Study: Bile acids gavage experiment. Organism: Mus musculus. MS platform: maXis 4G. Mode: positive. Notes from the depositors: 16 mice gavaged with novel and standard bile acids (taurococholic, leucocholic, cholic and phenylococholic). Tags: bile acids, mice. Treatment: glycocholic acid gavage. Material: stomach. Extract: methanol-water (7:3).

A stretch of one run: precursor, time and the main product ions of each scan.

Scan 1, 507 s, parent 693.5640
-----
{110.0608, 4%},
{184.0737, 9%},
{185.0778, 5%},
{189.0065, 5%},
{225.0435, 4%},
{237.1813, 4%},
{249.1062, 4%},
{266.2814, 4%},
{293.2122, 3%},
{334.1605, 4%},
{335.2530, 5%},
{337.1594, 6%},
{337.2701, 100%},
{338.2667, 17%},
{339.2980, 4%},
{341.1432, 4%},
{355.1887, 4%},
{379.2802, 70%},
{380.2810, 10%},
{381.2791, 5%},
{403.1932, 3%},
{409.2014, 4%},
{413.2074, 6%},
{691.4785, 4%}
-----

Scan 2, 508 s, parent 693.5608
-----
{134.9991, 4%},
{181.0902, 4%},
{184.0740, 12%},
{225.0401, 5%},
{325.2094, 3%},
{337.1427, 4%},
{337.1666, 9%},
{337.2684, 100%},
{338.2762, 18%},
{339.1645, 3%},
{339.1805, 3%},
{339.2728, 8%},
{379.2777, 66%},
{380.2837, 10%}
-----

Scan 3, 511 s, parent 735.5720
-----
{184.0727, 100%},
{185.0759, 5%},
{379.2788, 66%},
{380.2845, 13%}
-----

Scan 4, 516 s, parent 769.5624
-----
{147.0950, 4%},
{164.0098, 4%},
{184.0724, 100%},
{191.1250, 3%},
{341.3018, 3%},
{418.2641, 3%},
{627.5231, 10%},
{628.5424, 7%},
{721.4705, 4%},
{758.5636, 11%},
{759.5719, 11%},
{766.5622, 11%},
{767.4888, 3%},
{767.5598, 4%}
-----

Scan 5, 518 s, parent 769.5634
-----
{133.0846, 5%},
{184.0729, 100%},
{185.0752, 13%},
{627.5284, 9%},
{721.4630, 4%},
{758.5692, 11%},
{759.5677, 10%},
{766.5331, 3%},
{766.5834, 5%}
-----

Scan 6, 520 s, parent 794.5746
-----
{89.0609, 6%},
{101.0557, 6%},
{103.0746, 6%},
{133.0860, 6%},
{137.0578, 6%},
{145.0821, 7%},
{146.9844, 10%},
{147.1022, 12%},
{148.1057, 6%},
{162.0463, 5%},
{184.0725, 100%},
{185.0749, 19%},
{312.2144, 7%},
{364.8926, 6%},
{457.3222, 5%},
{464.2241, 5%},
{465.2089, 6%},
{480.2951, 5%},
{594.9493, 6%},
{606.5340, 8%},
{651.5317, 9%},
{653.5029, 5%},
{721.4709, 6%},
{758.5506, 8%},
{780.5469, 10%},
{780.5893, 6%},
{791.5803, 7%},
{792.6185, 6%}
-----

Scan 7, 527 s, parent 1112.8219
-----
{721.4838, 9%},
{780.4755, 4%},
{780.5507, 100%},
{781.5545, 31%},
{782.5616, 12%}
-----

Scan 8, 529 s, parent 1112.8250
-----
{146.9790, 4%},
{157.1199, 4%},
{169.0869, 4%},
{181.0807, 4%},
{184.0883, 5%},
{721.4827, 9%},
{722.4771, 6%},
{740.5474, 4%},
{754.4977, 4%},
{780.4888, 12%},
{780.5497, 100%},
{781.4872, 5%},
{781.5435, 26%},
{781.6210, 7%},
{782.5607, 10%},
{783.5397, 5%},
{783.6187, 4%}
-----

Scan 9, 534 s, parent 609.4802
-----
{79.0520, 6%},
{98.9868, 5%},
{104.1051, 10%},
{113.0590, 7%},
{147.0729, 5%},
{163.1457, 5%},
{184.0746, 38%},
{184.8858, 7%},
{203.1766, 7%},
{209.0641, 5%},
{226.9459, 5%},
{236.1338, 5%},
{238.0627, 5%},
{283.2583, 5%},
{284.2656, 6%},
{310.3043, 8%},
{327.1677, 5%},
{327.2234, 100%},
{328.2304, 15%},
{329.2309, 6%},
{345.2613, 5%},
{365.2883, 5%},
{365.3451, 6%},
{425.3911, 6%}
-----

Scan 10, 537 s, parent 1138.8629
-----
{126.0860, 5%},
{146.9821, 4%},
{184.0757, 9%},
{371.1156, 4%},
{408.9035, 4%},
{464.2336, 4%},
{673.3918, 4%},
{721.4931, 7%},
{722.4899, 9%},
{780.4028, 4%},
{780.5491, 100%},
{781.5513, 71%},
{782.5533, 19%},
{783.5619, 6%},
{806.5552, 4%},
{807.5654, 6%}
-----

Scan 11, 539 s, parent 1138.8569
-----
{86.1013, 3%},
{184.0765, 6%},
{721.4585, 5%},
{758.5614, 6%},
{780.4280, 3%},
{780.5508, 100%},
{781.5540, 57%},
{782.5551, 14%},
{783.5648, 4%},
{785.5987, 3%},
{857.5927, 4%}
-----

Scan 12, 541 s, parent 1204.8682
-----
{721.4731, 3%},
{758.5634, 5%},
{780.5442, 100%},
{781.5504, 50%},
{782.5555, 18%},
{783.5457, 5%},
{806.5673, 8%}
-----

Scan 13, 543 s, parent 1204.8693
-----
{721.4759, 3%},
{780.5489, 100%},
{781.5516, 52%},
{782.5549, 16%}
-----

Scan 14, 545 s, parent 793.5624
-----
{86.1021, 8%},
{147.1013, 5%},
{159.1195, 5%},
{184.0736, 100%},
{185.0823, 8%},
{203.1624, 5%},
{257.1327, 5%},
{283.1746, 5%},
{309.1772, 5%},
{315.0021, 4%},
{323.2627, 5%},
{364.2146, 5%},
{367.1798, 5%},
{369.2341, 4%},
{371.1731, 6%},
{449.2140, 4%},
{450.3293, 5%},
{463.3057, 6%},
{501.3501, 5%},
{651.5356, 25%},
{721.4736, 6%},
{746.6100, 5%},
{780.5620, 14%},
{781.5499, 14%},
{790.3424, 5%},
{790.5184, 15%},
{791.5333, 8%},
{791.5757, 8%}
-----

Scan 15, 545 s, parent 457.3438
-----
{85.0272, 4%},
{86.0959, 9%},
{96.0892, 4%},
{99.0249, 8%},
{101.0427, 4%},
{107.0847, 4%},
{114.0359, 4%},
{116.0548, 15%},
{127.0565, 4%},
{140.1059, 8%},
{165.0866, 4%},
{172.0765, 16%},
{174.0880, 4%},
{202.1183, 4%},
{240.2397, 4%},
{240.2679, 22%},
{252.2673, 9%},
{255.2131, 8%},
{264.2675, 6%},
{265.2704, 4%},
{281.2254, 13%},
{298.2550, 100%},
{299.2542, 11%},
{300.2474, 12%},
{308.3258, 11%},
{354.3293, 19%},
{401.2211, 5%},
{440.3164, 5%}
-----

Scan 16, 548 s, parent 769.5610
-----
{121.1007, 3%},
{133.0867, 4%},
{146.9832, 5%},
{164.0021, 7%},
{177.1130, 6%},
{184.0721, 100%},
{185.0756, 4%},
{205.1436, 3%},
{385.2379, 5%},
{598.4677, 4%},
{627.5241, 28%},
{628.5345, 17%},
{629.5577, 6%},
{721.4686, 4%},
{758.5614, 13%},
{759.5895, 5%},
{766.5009, 3%},
{766.5767, 5%},
{767.5821, 4%},
{769.5587, 5%}
-----

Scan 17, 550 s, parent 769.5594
-----
{103.0671, 4%},
{104.1068, 3%},
{146.9792, 4%},
{147.0987, 4%},
{164.0051, 6%},
{177.1106, 3%},
{184.0716, 100%},
{185.0736, 10%},
{191.1233, 7%},
{204.0831, 4%},
{205.1419, 7%},
{215.1662, 3%},
{219.1612, 3%},
{310.3078, 3%},
{341.2973, 3%},
{625.5099, 4%},
{627.5283, 35%},
{628.5314, 14%},
{629.5427, 7%},
{630.5403, 6%},
{707.4936, 4%},
{721.4641, 3%},
{723.4693, 3%},
{758.5724, 16%},
{759.5625, 12%},
{766.5347, 8%},
{767.5720, 8%}
-----

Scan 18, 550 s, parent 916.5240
-----
{80.0248, 5%},
{86.0908, 6%},
{89.0652, 6%},
{146.9840, 13%},
{147.0995, 5%},
{166.0544, 7%},
{177.1099, 8%},
{184.0722, 7%},
{215.1250, 5%},
{226.9511, 5%},
{270.9711, 8%},
{387.1596, 5%},
{399.0533, 5%},
{503.3094, 5%},
{597.4789, 7%},
{721.4648, 8%},
{721.5192, 6%},
{722.4152, 5%},
{722.4890, 11%},
{747.4901, 7%},
{780.5480, 100%},
{781.5425, 44%},
{782.5721, 14%},
{848.5629, 7%},
{849.5375, 5%}
-----

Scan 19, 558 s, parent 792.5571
-----
{117.0929, 6%},
{146.9833, 20%},
{147.0997, 7%},
{149.1363, 4%},
{161.1135, 4%},
{164.0080, 12%},
{177.1102, 11%},
{182.1334, 4%},
{184.0723, 100%},
{185.0783, 6%},
{186.0779, 4%},
{191.1260, 6%},
{205.1422, 4%},
{285.1445, 3%},
{289.0119, 4%},
{312.3262, 4%},
{337.2763, 3%},
{502.3138, 5%},
{507.2607, 5%},
{589.5029, 4%},
{597.4840, 5%},
{649.5124, 9%},
{651.5443, 4%},
{652.5196, 4%},
{722.4807, 4%},
{758.5615, 4%},
{780.5682, 4%},
{790.5372, 5%}
-----

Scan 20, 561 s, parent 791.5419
-----
{86.0933, 8%},
{135.0045, 7%},
{146.0037, 8%},
{146.9616, 5%},
{146.9808, 17%},
{150.1384, 5%},
{161.1017, 5%},
{161.1369, 5%},
{164.0114, 11%},
{177.1621, 6%},
{184.0738, 100%},
{185.0747, 32%},
{186.0755, 12%},
{203.1770, 6%},
{221.1295, 6%},
{291.2390, 5%},
{309.2387, 5%},
{440.2936, 6%},
{597.4890, 6%},
{603.5529, 5%},
{624.5118, 6%},
{649.5182, 10%},
{650.5343, 8%},
{651.5175, 8%},
{653.5413, 9%},
{731.5089, 7%},
{747.4902, 10%},
{791.5356, 6%}
-----

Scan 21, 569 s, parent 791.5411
-----
{101.0606, 5%},
{104.0986, 5%},
{115.0721, 7%},
{120.9669, 8%},
{131.1071, 4%},
{133.0862, 5%},
{141.0899, 7%},
{146.9840, 22%},
{164.0073, 21%},
{173.1315, 4%},
{177.1124, 17%},
{184.0722, 100%},
{185.0724, 15%},
{191.1259, 5%},
{199.0915, 6%},
{209.1187, 4%},
{216.0616, 4%},
{364.1385, 5%},
{443.2636, 5%},
{447.2955, 5%},
{449.3205, 9%},
{506.2639, 6%},
{611.4957, 7%},
{627.5105, 5%},
{649.5230, 11%},
{650.5171, 8%},
{722.4838, 5%},
{747.4935, 5%}
-----

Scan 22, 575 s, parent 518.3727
-----
{123.0841, 5%},
{135.0047, 10%},
{249.0654, 9%},
{305.1300, 47%},
{306.1325, 16%},
{361.1191, 3%},
{361.1910, 100%},
{362.1915, 33%},
{417.2564, 47%},
{418.2537, 7%},
{419.2857, 3%},
{473.3205, 11%},
{474.3323, 5%}
-----

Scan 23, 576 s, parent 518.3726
-----
{249.0685, 6%},
{305.1314, 23%},
{306.1260, 7%},
{361.1897, 100%},
{362.1912, 12%},
{417.2548, 31%},
{418.2629, 8%},
{473.3107, 11%}
-----

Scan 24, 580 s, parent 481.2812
-----
{81.0723, 5%},
{106.0525, 5%},
{121.1082, 6%},
{135.0456, 4%},
{149.0228, 6%},
{181.0909, 4%},
{184.8861, 10%},
{185.0991, 5%},
{191.1748, 5%},
{192.0449, 5%},
{211.1061, 5%},
{221.0712, 5%},
{233.2171, 4%},
{237.1124, 4%},
{251.1266, 6%},
{309.1220, 5%},
{348.1779, 5%},
{350.1954, 7%},
{377.2595, 6%},
{389.2861, 5%},
{422.2086, 4%},
{423.1983, 5%},
{481.2791, 100%}
-----

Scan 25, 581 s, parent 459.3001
-----
{112.0842, 4%},
{116.0509, 7%},
{119.0621, 4%},
{119.0846, 5%},
{147.1120, 11%},
{159.0996, 7%},
{184.8874, 5%},
{207.0619, 5%},
{215.1488, 6%},
{235.0497, 100%},
{236.0522, 13%},
{284.2339, 9%},
{291.1103, 63%},
{292.1136, 10%},
{347.1754, 63%},
{348.1715, 10%}
-----

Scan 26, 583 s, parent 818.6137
-----
{90.0700, 4%},
{124.0896, 4%},
{133.0828, 5%},
{145.1218, 4%},
{146.9868, 9%},
{164.0095, 4%},
{173.0939, 5%},
{175.9561, 7%},
{177.1142, 4%},
{181.0798, 5%},
{184.0728, 100%},
{185.0716, 11%},
{186.0807, 6%},
{188.1384, 4%},
{205.1092, 4%},
{213.1102, 7%},
{223.0983, 4%},
{226.9463, 4%},
{228.1335, 4%},
{357.1127, 5%},
{358.2738, 7%},
{393.1729, 4%},
{481.2804, 67%},
{482.2814, 11%},
{483.2857, 5%},
{500.2817, 5%},
{759.4512, 4%},
{816.5772, 4%}
-----

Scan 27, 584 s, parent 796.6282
-----
{103.0742, 4%},
{115.1154, 4%},
{123.0523, 4%},
{132.1017, 4%},
{133.0886, 6%},
{146.9825, 6%},
{147.1026, 4%},
{162.9573, 4%},
{179.0678, 4%},
{184.0726, 100%},
{203.1665, 4%},
{206.1529, 4%},
{221.1189, 6%},
{319.2170, 6%},
{335.1536, 4%},
{336.2372, 5%},
{341.1526, 7%},
{347.1668, 14%},
{385.2640, 5%},
{403.2385, 12%},
{459.2937, 15%},
{475.2813, 4%},
{651.5361, 4%},
{653.5446, 8%},
{721.4652, 9%},
{735.4852, 4%},
{792.5333, 4%},
{794.5525, 5%}
-----

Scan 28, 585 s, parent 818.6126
-----
{111.0420, 6%},
{133.0848, 18%},
{147.0983, 9%},
{159.1448, 5%},
{184.0720, 100%},
{185.0770, 24%},
{186.0776, 16%},
{191.1281, 6%},
{219.1339, 6%},
{219.1581, 5%},
{267.1122, 6%},
{293.1876, 5%},
{341.2354, 5%},
{342.0570, 5%},
{358.2739, 5%},
{359.2733, 7%},
{360.3222, 9%},
{361.3191, 6%},
{362.1815, 7%},
{363.1787, 8%},
{447.2542, 8%},
{461.2716, 8%},
{481.2771, 94%},
{482.2850, 29%},
{626.5015, 6%},
{759.5239, 6%},
{816.5827, 8%},
{816.6654, 8%}
-----

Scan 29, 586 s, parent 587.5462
-----
{109.0988, 6%},
{117.0947, 5%},
{121.1038, 7%},
{134.0165, 5%},
{135.0033, 16%},
{189.0006, 5%},
{244.9807, 5%},
{249.1500, 5%},
{253.1380, 7%},
{271.1135, 6%},
{363.1765, 5%},
{531.3000, 5%},
{585.4418, 6%},
{587.5437, 100%}
-----

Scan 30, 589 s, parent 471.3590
-----
{86.0941, 8%},
{87.0975, 6%},
{95.0868, 7%},
{97.0976, 10%},
{109.1066, 7%},
{116.0432, 9%},
{116.0548, 11%},
{125.1336, 6%},
{129.0750, 9%},
{140.1048, 16%},
{146.1160, 27%},
{169.1032, 7%},
{172.0798, 25%},
{200.1292, 11%},
{209.0821, 6%},
{238.2467, 6%},
{239.2581, 7%},
{240.2673, 26%},
{255.2063, 8%},
{264.2686, 6%},
{266.2815, 6%},
{281.2199, 11%},
{298.2549, 100%},
{299.2563, 10%},
{300.2523, 10%},
{308.3269, 17%},
{368.3593, 13%},
{469.3874, 8%}
-----
